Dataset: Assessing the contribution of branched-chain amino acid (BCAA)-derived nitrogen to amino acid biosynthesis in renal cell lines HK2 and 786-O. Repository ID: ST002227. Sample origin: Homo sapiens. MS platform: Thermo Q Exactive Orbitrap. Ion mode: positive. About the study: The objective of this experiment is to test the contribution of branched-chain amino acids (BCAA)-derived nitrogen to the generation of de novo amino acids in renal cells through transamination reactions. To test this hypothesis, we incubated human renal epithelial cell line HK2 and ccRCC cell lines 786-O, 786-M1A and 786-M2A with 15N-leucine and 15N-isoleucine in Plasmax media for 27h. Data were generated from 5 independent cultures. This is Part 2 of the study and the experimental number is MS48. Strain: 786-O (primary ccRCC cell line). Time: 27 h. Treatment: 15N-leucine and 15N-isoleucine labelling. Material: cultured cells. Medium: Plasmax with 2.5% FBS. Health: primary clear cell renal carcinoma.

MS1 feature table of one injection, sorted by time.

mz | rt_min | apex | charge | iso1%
570.455 | 9.97 | 1.8e5 | - | -
275.256 | 9.97 | 1.4e5 | - | -
98.984 | 9.99 | 6.3e5 | - | -
133.082 | 9.99 | 4.2e5 | - | -
125.070 | 9.99 | 2.7e5 | - | -
90.091 | 9.99 | 2.3e5 | - | -
146.092 | 9.99 | 2.0e5 | - | -
127.086 | 9.99 | 1.7e5 | - | -
408.367 | 9.99 | 1.7e5 | - | -
89.059 | 9.99 | 9.8e4 | - | -
147.068 | 10.01 | 4.4e5 | - | -
130.065 | 10.01 | 4.4e5 | - | -
236.112 | 10.01 | 2.1e5 | - | -
350.325 | 10.01 | 1.5e5 | - | -
191.039 | 10.03 | 9.7e5 | - | -
147.093 | 10.03 | 7.7e5 | - | -
88.075 | 10.03 | 7.3e5 | - | -
448.141 | 10.03 | 5.9e5 | - | -
147.027 | 10.03 | 4.1e5 | - | -
213.021 | 10.03 | 2.8e5 | - | -
527.140 | 10.03 | 1.9e5 | - | -
402.127 | 10.05 | 6.4e5 | - | -
359.090 | 10.05 | 3.3e5 | - | -
193.143 | 10.05 | 3.1e5 | - | -
173.080 | 10.05 | 2.3e5 | - | -
112.039 | 10.05 | 2.1e5 | - | -
331.010 | 10.05 | 9.0e4 | - | -
358.163 | 10.07 | 7.6e5 | - | -
102.055 | 10.07 | 5.7e5 | - | -
185.032 | 10.07 | 4.9e5 | - | -
195.122 | 10.07 | 3.3e5 | - | -
220.181 | 10.07 | 2.3e5 | - | -
340.152 | 10.07 | 8.5e4 | - | -
158.173 | 10.07 | 8.5e4 | - | -
445.163 | 10.09 | 8.7e5 | - | -
152.031 | 10.09 | 6.9e5 | - | -
380.145 | 10.09 | 3.9e5 | - | -
367.163 | 10.09 | 3.2e5 | - | -
198.184 | 10.09 | 1.7e5 | - | -
337.108 | 10.09 | 1.7e5 | - | -
131.047 | 10.11 | 3.8e5 | - | -
130.035 | 10.11 | 3.3e5 | - | -
130.056 | 10.11 | 3.0e5 | - | -
193.058 | 10.11 | 1.5e5 | - | -
253.014 | 10.11 | 1.5e5 | - | -
232.039 | 10.11 | 1.4e5 | - | -
241.154 | 10.14 | 8.9e5 | - | -
172.079 | 10.14 | 6.2e5 | - | -
394.351 | 10.14 | 3.1e5 | - | -
147.168 | 10.14 | 2.8e5 | - | -
147.124 | 10.14 | 2.6e5 | - | -
134.057 | 10.14 | 1.7e5 | - | -
130.060 | 10.14 | 1.2e5 | - | -
98.984 | 10.16 | 5.5e5 | - | -
129.138 | 10.16 | 3.3e5 | - | -
132.101 | 10.16 | 2.9e5 | - | -
116.034 | 10.16 | 1.5e5 | - | -
172.132 | 10.16 | 1.4e5 | - | -
155.042 | 10.18 | 5.6e5 | - | -
103.955 | 10.18 | 3.8e5 | - | -
172.096 | 10.18 | 2.5e5 | - | -
147.097 | 10.18 | 2.4e5 | - | -
237.169 | 10.18 | 1.0e5 | - | -
247.226 | 10.18 | 8.3e4 | - | -
220.177 | 10.18 | 8.0e4 | - | -
251.069 | 10.20 | 3.7e5 | - | -
105.067 | 10.20 | 1.6e5 | - | -
87.055 | 10.20 | 1.5e5 | - | -
242.157 | 10.20 | 1.5e5 | - | -
540.444 | 10.20 | 1.0e5 | - | -
405.208 | 10.22 | 8.7e5 | - | -
130.086 | 10.22 | 2.1e5 | - | -
139.050 | 10.22 | 1.6e5 | - | -
187.998 | 10.22 | 1.2e5 | - | -
143.081 | 10.22 | 1.2e5 | - | -
128.106 | 10.22 | 1.2e5 | - | -
109.101 | 10.22 | 1.1e5 | - | -
115.075 | 10.22 | 1.1e5 | - | -
252.066 | 10.22 | 1.1e5 | - | -
143.039 | 10.22 | 8.9e4 | - | -
452.393 | 10.24 | 1.6e5 | - | -
228.268 | 10.24 | 1.6e5 | - | -
367.148 | 10.24 | 1.4e5 | - | -
418.051 | 10.24 | 1.4e5 | - | -
158.173 | 10.24 | 1.0e5 | - | -
261.158 | 10.24 | 1.0e5 | - | -
88.075 | 10.26 | 7.2e5 | - | -
98.984 | 10.26 | 6.6e5 | - | -
163.053 | 10.26 | 1.8e5 | - | -
538.161 | 10.26 | 1.4e5 | - | -
247.165 | 10.26 | 1.1e5 | - | -
250.118 | 10.26 | 9.6e4 | - | -
385.316 | 10.26 | 9.1e4 | - | -
114.055 | 10.26 | 8.9e4 | - | -
132.072 | 10.28 | 5.1e5 | - | -
105.067 | 10.28 | 4.4e5 | - | -
116.070 | 10.28 | 4.3e5 | - | -
156.138 | 10.28 | 3.7e5 | - | -
309.202 | 10.28 | 2.4e5 | - | -
310.234 | 10.28 | 1.8e5 | - | -
